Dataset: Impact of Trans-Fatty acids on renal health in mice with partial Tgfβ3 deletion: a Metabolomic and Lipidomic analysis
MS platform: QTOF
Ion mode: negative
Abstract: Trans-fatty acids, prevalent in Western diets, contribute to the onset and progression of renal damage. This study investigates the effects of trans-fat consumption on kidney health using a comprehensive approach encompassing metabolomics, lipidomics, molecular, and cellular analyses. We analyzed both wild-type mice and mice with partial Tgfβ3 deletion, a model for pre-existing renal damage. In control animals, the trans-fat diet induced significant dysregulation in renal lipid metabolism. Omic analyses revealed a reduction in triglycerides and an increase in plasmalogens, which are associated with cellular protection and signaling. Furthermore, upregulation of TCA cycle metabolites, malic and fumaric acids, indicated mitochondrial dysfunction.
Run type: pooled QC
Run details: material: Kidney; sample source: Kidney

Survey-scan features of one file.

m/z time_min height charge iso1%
448.976 17.60 9.9e2 - -
844.683 17.61 3.2e3 1 57
890.691 17.61 2.8e3 1 56
1042.121 17.61 2.1e3 - -
654.560 17.61 1.6e3 - -
301.932 17.61 1.2e3 - -
355.987 17.61 1.1e3 - -
814.563 17.61 1.1e3 - -
744.048 17.61 1.0e3 - -
1044.118 17.61 1.0e3 - -
225.006 17.61 1.0e3 - -
924.648 17.63 2.3e3 1 48
374.955 17.63 1.8e3 - -
252.997 17.63 1.4e3 - -
596.010 17.63 1.3e3 - -
444.019 17.63 1.2e3 - -
892.087 17.65 9.9e2 - -
848.430 17.66 3.7e3 1 59
838.401 17.66 2.5e3 1 56
883.625 17.66 2.1e3 - -
172.866 17.66 1.0e3 - -
666.067 17.66 1.0e3 - -
858.458 17.68 3.2e3 1 67
844.478 17.68 1.4e3 1 56
956.609 17.68 1.3e3 1 74
860.625 17.68 1.3e3 - -
803.505 17.68 1.2e3 - -
684.614 17.70 3.0e3 1 42
829.504 17.70 2.1e3 - -
882.617 17.71 3.7e3 - -
786.450 17.76 2.9e3 1 48
768.537 17.76 1.1e3 - -
796.478 17.78 3.5e3 1 47
1180.792 17.78 2.1e3 1 75
846.560 17.78 1.1e3 - -
68.996 17.78 1.0e3 - -
262.860 17.80 1.8e3 - -
158.000 17.80 1.0e3 - -
758.591 17.81 1.8e3 1 52
682.577 17.81 1.4e3 - -
